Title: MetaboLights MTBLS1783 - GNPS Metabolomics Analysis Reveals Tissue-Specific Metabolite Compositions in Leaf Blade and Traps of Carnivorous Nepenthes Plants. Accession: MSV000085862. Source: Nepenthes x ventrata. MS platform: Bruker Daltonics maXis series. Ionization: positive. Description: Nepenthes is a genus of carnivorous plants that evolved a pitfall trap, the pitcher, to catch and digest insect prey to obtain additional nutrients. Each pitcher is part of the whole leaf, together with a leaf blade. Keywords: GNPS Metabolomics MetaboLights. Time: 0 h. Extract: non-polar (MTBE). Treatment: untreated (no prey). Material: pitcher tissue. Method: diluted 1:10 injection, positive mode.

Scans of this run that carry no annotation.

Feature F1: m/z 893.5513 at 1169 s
M/Z,abundance
539.239,100
540.243,38
615.254,30
893.549,24
541.241,10
225.017,8
538.238,6
614.250,6
616.261,6
540.180,6
617.259,6
240.972,6
522.264,6
767.879,6
296.940,6
555.222,6
583.227,6
618.268,5
363.321,5
513.137,4
516.892,4
541.885,4

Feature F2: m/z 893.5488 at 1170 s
M/Z,abundance
539.244,100
615.258,39
540.246,34
616.263,16
226.951,13
893.562,13
123.041,11
710.297,10
159.100,8
539.195,8
550.987,8
583.221,8
625.912,7
375.191,6
158.965,6
570.253,6
245.076,6
538.221,6
539.312,6
541.251,5
618.609,5
541.449,5

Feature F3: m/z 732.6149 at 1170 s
M/Z,abundance
120.995,100
193.016,39
102.987,27
464.310,11
97.103,11
57.069,10
74.098,10
373.276,9
226.949,8
113.134,8
323.090,8
109.100,8
314.274,8
253.288,7
716.616,7
375.257,7
194.021,7
95.086,7
96.089,7
172.980,7
594.993,7
89.032,6

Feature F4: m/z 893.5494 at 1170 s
M/Z,abundance
539.239,100
540.243,44
615.263,22
616.265,20
583.231,17
893.557,16
617.266,9
538.229,7
430.998,6
584.243,6
614.253,6
71.084,5
119.084,5
184.072,5
230.937,5
541.244,5
399.287,5

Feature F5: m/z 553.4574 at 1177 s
M/Z,abundance
553.456,100
80.052,20
90.975,15
128.953,13
327.197,13
91.053,12
84.082,12
341.274,12
113.070,11
62.982,10
401.237,10
100.049,10
226.950,10
97.101,8
255.125,8
200.950,8
255.097,8
424.789,8
357.154,6
281.255,6
202.103,5
551.505,5

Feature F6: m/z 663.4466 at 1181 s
M/Z,abundance
495.264,100
439.206,63
663.452,38
383.139,34
57.072,24
440.210,24
496.268,17
607.391,15
552.334,14
551.337,13
458.902,12
124.118,8
158.966,8
85.100,8
363.174,7
139.124,6
176.106,6
226.904,6
257.029,6
494.203,6
327.074,6
96.921,5

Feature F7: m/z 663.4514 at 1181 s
M/Z,abundance
495.265,100
439.205,52
663.454,32
383.141,32
496.269,31
551.327,23
440.200,14
553.346,12
552.318,11
661.601,10
45.032,9
607.398,9
327.077,8
495.317,7
171.014,7
293.216,7
332.961,7
496.312,6
607.470,6
441.202,6
531.266,5
226.954,5

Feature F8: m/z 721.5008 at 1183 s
M/Z,abundance
59.061,100
721.505,12
172.989,8
216.924,8
84.962,6
230.936,6
371.231,6
451.887,5
708.082,5
497.293,5
397.267,4
431.815,4
589.829,4

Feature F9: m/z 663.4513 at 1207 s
M/Z,abundance
439.207,100
495.263,90
663.448,54
440.203,32
383.138,29
496.270,26
118.973,15
608.400,15
551.339,14
177.109,12
103.044,11
293.050,9
190.042,9
104.992,8
307.115,8
419.229,8
327.080,8
482.367,8
45.032,8
386.894,8
469.148,8
312.962,7

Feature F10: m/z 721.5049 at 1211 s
M/Z,abundance
59.061,100
60.063,22
188.976,11
237.220,11
175.956,9
226.851,8
326.890,8
706.766,8
719.386,7
419.253,7
721.505,6
249.101,6
719.595,6
433.071,5
583.932,5
510.792,5

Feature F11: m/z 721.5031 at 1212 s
M/Z,abundance
59.061,100
721.506,15
247.935,9
302.930,7
239.237,6
216.919,6
289.128,6
236.092,5
614.906,5
468.018,5
268.956,4
435.155,4
635.816,4
637.940,4
648.904,4
376.935,4
181.885,4
247.243,4
341.253,4

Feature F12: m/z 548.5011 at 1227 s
M/Z,abundance
107.049,100
149.059,68
419.347,35
163.113,30
177.109,13
121.067,10
85.100,9
163.093,9
137.094,9
167.071,9
219.168,9
390.376,8
135.082,8
218.078,8
185.079,7
307.232,7
420.355,6
168.070,6
108.057,6
173.077,5
488.491,5
519.367,5

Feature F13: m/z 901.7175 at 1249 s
M/Z,abundance
621.487,100
599.507,60
137.098,39
200.955,33
746.585,31
622.486,29
560.486,29
264.237,28
437.115,28
279.164,27
868.177,26
218.919,25
153.114,22
449.288,22
461.354,20
601.517,20
289.936,19
445.937,19
600.512,19
340.288,18
593.314,18
673.523,17

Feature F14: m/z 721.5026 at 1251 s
M/Z,abundance
59.061,100
59.083,21
721.508,12
90.977,11
109.103,9
320.336,9
185.115,8
205.043,8
347.148,8
673.458,8
615.823,7
447.905,7
654.831,7
381.085,7
553.332,6

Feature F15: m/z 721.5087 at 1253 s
M/Z,abundance
59.060,100
64.976,13
721.513,11
232.934,10
465.893,10
226.951,9
293.048,9
607.946,9
155.964,8
298.907,8
398.278,5
217.991,5

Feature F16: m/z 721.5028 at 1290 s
M/Z,abundance
59.060,100
123.125,17
721.510,14
81.072,13
226.952,11
427.968,8
496.432,8
555.845,7
719.485,7
282.982,6
338.802,6
412.921,6
719.406,5

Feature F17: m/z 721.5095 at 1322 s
M/Z,abundance
59.060,100
371.095,12
382.784,11
428.012,10
99.042,8
203.106,8
437.188,7
343.075,7
87.006,6
721.516,6
385.893,6
605.757,6
551.344,6
405.160,5
475.231,5

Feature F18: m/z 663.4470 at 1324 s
M/Z,abundance
495.262,100
439.204,68
496.268,47
663.454,45
551.328,31
383.139,26
384.135,19
440.206,15
307.109,13
607.392,10
329.207,10
251.047,9
95.084,9
439.074,9
121.013,8
59.060,7
497.270,7
131.083,7
376.212,7
181.122,7
79.053,6
158.962,6

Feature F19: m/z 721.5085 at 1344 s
M/Z,abundance
59.061,100
207.020,10
122.103,10
158.965,9
226.952,9
175.144,9
393.057,9
207.001,8
345.063,8
458.944,8
568.080,7
254.085,6
410.907,6
424.215,6
404.909,6
395.038,5
510.267,5
165.089,5
394.229,4
484.824,4

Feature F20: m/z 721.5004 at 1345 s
M/Z,abundance
59.060,100
57.032,12
255.983,11
184.073,11
701.483,10
721.507,9
313.222,8
677.127,7
95.084,7
685.380,6
184.984,6
125.052,5
433.254,5
273.141,5
387.148,5
499.839,5
449.215,4

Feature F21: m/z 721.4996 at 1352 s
M/Z,abundance
59.060,100
181.073,14
200.963,14
109.099,12
185.060,9
270.976,9
495.262,9
295.113,8
60.079,8
393.026,7
662.450,7
132.988,7
312.919,6
704.934,5
551.341,5

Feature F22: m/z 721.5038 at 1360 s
M/Z,abundance
59.061,100
84.002,14
319.144,11
226.955,10
721.497,9
301.103,9
83.088,8
433.198,8
439.176,8
255.055,8
381.055,8
518.797,8
551.325,8
519.991,8
125.134,7
322.068,7
307.122,7
214.965,5
237.195,5

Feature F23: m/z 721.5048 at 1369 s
M/Z,abundance
59.060,100
60.064,16
721.501,13
225.112,8
233.121,8
158.966,8
427.151,7
151.145,7
62.043,7
329.095,7
89.058,6
223.136,6
397.255,6
435.250,6
495.278,5
366.987,5
493.147,5
706.798,5
599.270,4

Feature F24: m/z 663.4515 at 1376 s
M/Z,abundance
495.265,100
439.203,56
663.457,41
496.268,39
383.139,34
607.401,25
440.206,14
551.328,12
552.332,8
153.002,7
89.059,7
609.421,6
161.133,6
183.170,6
80.947,6
219.921,6
172.979,6
349.175,6
363.169,5
553.325,5
363.247,5
609.394,5

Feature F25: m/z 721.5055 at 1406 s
M/Z,abundance
59.061,100
105.028,13
135.044,12
721.508,9
143.103,9
191.177,9
349.233,9
90.977,7
241.023,7
254.989,7
141.054,7
465.278,7
226.950,6
423.167,6
345.207,6
227.200,6
445.195,5
281.133,5

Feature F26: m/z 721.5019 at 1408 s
M/Z,abundance
59.061,100
721.497,16
104.991,10
366.099,10
158.962,9
227.205,9
283.262,9
265.123,8
521.157,8
188.095,8
172.978,7
517.896,7
161.019,7
679.968,7
244.949,6
346.170,6
322.988,6
174.952,6
428.865,5
353.209,5
397.272,4
483.347,4

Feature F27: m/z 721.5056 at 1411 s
M/Z,abundance
59.061,100
721.502,14
281.159,13
397.008,12
226.941,11
222.906,11
637.549,11
80.947,10
258.022,9
216.930,9
238.979,9
302.983,9
712.458,8
214.963,7
541.302,7
153.050,7
230.938,7
294.929,7
311.008,7
430.911,6
240.961,6
551.325,5

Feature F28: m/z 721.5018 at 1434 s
M/Z,abundance
59.060,100
226.952,14
174.952,10
60.059,10
376.938,9
440.248,9
230.933,8
268.997,8
393.033,8
104.990,7
458.931,7
354.812,7
255.228,6
173.977,6
516.903,6
240.968,6
453.117,6
473.219,6
59.937,5

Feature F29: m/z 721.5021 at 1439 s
M/Z,abundance
59.061,100
721.504,16
308.015,16
158.965,14
100.039,13
89.064,13
322.997,11
340.919,11
125.094,10
448.016,10
290.875,10
312.839,10
64.977,9
301.008,9
365.027,9
544.969,9
228.950,9
323.952,9
496.258,8
298.933,8
475.795,8
519.871,7

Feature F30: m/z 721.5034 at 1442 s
M/Z,abundance
59.060,100
226.952,18
227.201,17
721.509,15
123.114,11
158.962,10
263.153,9
362.921,9
358.197,9
104.991,8
230.935,8
301.093,7
663.431,7
105.068,7
326.893,7
151.147,7
361.322,7
588.820,7
216.924,7
135.005,6
552.260,6
255.057,6

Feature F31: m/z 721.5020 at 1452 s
M/Z,abundance
59.061,100
128.106,13
90.975,13
59.033,11
387.146,11
318.718,10
284.982,10
183.098,10
203.065,9
474.107,9
435.899,8
518.921,8
352.898,8
475.934,8
619.876,8
226.950,7
382.987,7
296.018,7
458.943,7
60.069,7
175.950,7
299.056,7

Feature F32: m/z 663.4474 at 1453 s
M/Z,abundance
495.265,100
439.201,37
496.265,30
663.454,27
383.143,19
551.331,12
440.213,11
607.385,10
107.967,9
441.214,8
158.963,7
373.120,7
363.173,6
214.971,5
205.010,5
661.625,5
254.986,5
551.388,5
90.977,5
328.077,5
609.459,5
186.996,4

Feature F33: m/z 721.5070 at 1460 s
M/Z,abundance
59.061,100
721.507,23
240.965,15
168.106,13
601.036,12
398.275,11
615.344,10
326.999,10
222.140,9
177.133,9
172.977,9
103.036,8
369.085,8
586.989,8
448.919,8
259.089,8
430.908,6
434.897,6
458.974,6
158.961,6
381.893,5
451.884,5

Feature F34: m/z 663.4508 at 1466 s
M/Z,abundance
495.263,100
439.203,55
383.137,33
496.268,28
663.456,21
384.146,16
497.272,16
607.395,15
551.322,14
226.955,11
440.253,10
86.097,10
252.061,10
104.991,9
608.397,9
135.001,9
338.912,9
172.984,8
440.209,8
553.324,8
301.916,8
327.084,8

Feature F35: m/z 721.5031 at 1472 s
M/Z,abundance
59.061,100
194.087,14
259.128,14
240.969,13
218.919,11
158.964,10
216.921,10
118.972,10
663.449,10
191.181,9
312.984,9
523.128,9
241.967,7
311.929,7
326.035,7
721.511,7
285.125,7
470.856,7
548.020,7
478.978,6
493.267,6
719.285,6

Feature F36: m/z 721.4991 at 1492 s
M/Z,abundance
59.061,100
158.964,29
240.963,16
175.951,14
216.922,13
242.944,12
434.902,12
353.056,10
230.941,10
339.009,10
315.152,9
335.100,8
172.976,7
226.947,7
244.848,7
362.018,6
289.989,6
324.916,6
718.471,5
311.932,5
607.389,5

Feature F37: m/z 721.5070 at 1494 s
M/Z,abundance
59.060,100
137.094,10
85.063,10
367.067,9
439.200,9
104.991,9
607.389,8
390.948,8
316.938,8
623.406,7
325.935,7
226.952,7
90.976,7
448.924,7
497.500,6
296.994,6
235.170,5
397.290,5
584.016,5
257.931,5
240.959,5
343.959,5

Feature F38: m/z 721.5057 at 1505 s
M/Z,abundance
59.060,100
226.952,22
382.994,14
230.939,12
200.176,11
255.094,10
385.042,10
551.325,8
111.047,8
90.979,8
362.926,8
445.865,8
174.974,7
525.282,7
80.947,7
158.962,7
318.993,7
661.412,7
326.219,6
367.070,6
268.899,5

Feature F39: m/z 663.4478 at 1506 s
M/Z,abundance
495.262,100
439.203,67
663.453,38
496.267,36
607.386,30
383.146,19
187.105,14
608.406,13
327.080,11
444.921,10
215.181,10
252.048,10
254.035,10
552.271,10
441.209,10
92.059,9
362.320,9
378.883,9
552.324,9
90.977,9
121.066,9
388.251,9

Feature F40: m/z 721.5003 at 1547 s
M/Z,abundance
59.060,100
90.976,21
216.920,14
365.988,12
458.951,11
405.891,11
190.128,9
317.167,9
434.900,9
169.124,9
584.820,9
298.833,7
379.909,7
542.930,7
605.449,7
398.279,6
590.148,6

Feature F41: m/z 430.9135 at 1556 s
M/Z,abundance
226.950,100
90.978,19
158.966,17
45.035,15
261.134,14
123.078,13
360.085,12
233.123,10
245.187,9
259.242,9
97.069,8
213.164,8
414.343,7
355.184,7
362.915,7
303.810,6
149.044,6
133.086,6

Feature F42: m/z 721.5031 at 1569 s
M/Z,abundance
59.060,100
214.971,11
179.032,11
721.513,10
60.066,10
60.057,9
293.136,9
90.977,9
654.847,8
80.952,8
538.339,8
301.210,7
494.948,7
368.959,7
206.887,7
385.176,7
161.019,6
316.868,6
573.944,6
218.916,6
259.051,6
267.159,5

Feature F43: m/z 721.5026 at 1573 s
M/Z,abundance
59.060,100
90.976,12
281.927,12
99.043,10
721.495,9
588.869,9
216.923,8
339.003,8
199.971,8
461.903,8
173.024,8
664.992,8
630.173,7
694.824,7
588.819,6
457.176,6
553.334,5
341.287,5
282.974,5
587.403,5

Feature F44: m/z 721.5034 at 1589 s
M/Z,abundance
59.061,100
254.982,17
226.954,17
495.269,15
165.103,14
199.171,11
230.965,10
438.925,9
422.904,9
515.973,9
135.004,9
240.968,9
294.955,8
380.846,8
204.988,7
420.891,7
441.187,7
493.249,7
241.967,7
684.800,6
233.038,6
721.501,6

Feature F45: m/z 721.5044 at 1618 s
M/Z,abundance
59.060,100
158.964,14
107.966,10
144.006,8
60.065,8
240.966,7
90.977,7
589.961,6
526.935,6
232.930,5
447.903,5
158.988,5
237.110,5
104.992,5
155.105,5
329.036,5
503.183,5
227.192,5
289.062,5
254.976,4
351.318,4

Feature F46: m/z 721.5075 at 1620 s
M/Z,abundance
59.060,100
230.936,16
60.065,12
60.056,11
158.963,11
203.104,10
397.270,10
252.970,10
245.002,8
363.927,8
312.981,8
586.904,7
246.948,7
408.298,7
664.314,7
336.930,6
404.916,6
379.921,5
492.840,5
515.989,5
547.277,5
417.079,4

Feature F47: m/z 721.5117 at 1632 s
M/Z,abundance
59.060,100
721.510,26
111.078,12
90.981,10
232.938,10
552.505,9
269.957,9
585.957,8
419.247,8
472.903,8
259.131,8
216.918,7
420.890,7
290.971,7
504.875,7
551.278,7
244.953,7
547.321,6
155.967,6
428.169,5
447.105,5
586.864,5

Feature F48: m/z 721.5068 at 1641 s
M/Z,abundance
59.061,100
88.048,14
163.032,11
347.170,10
105.087,9
254.983,8
158.018,7
566.894,7
90.976,7
325.984,7
230.934,7
440.216,7
519.899,7
158.964,6
451.900,6
150.931,6
269.016,6
588.064,6
302.973,5
712.454,5
420.920,5
494.938,5

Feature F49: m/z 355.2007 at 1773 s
M/Z,abundance
86.095,100
91.054,18
60.043,17
87.100,17
101.058,14
233.073,13
355.196,12
312.857,11
164.928,10
135.100,10
201.105,10
324.678,9
83.960,8
132.991,7
160.036,7
220.935,5
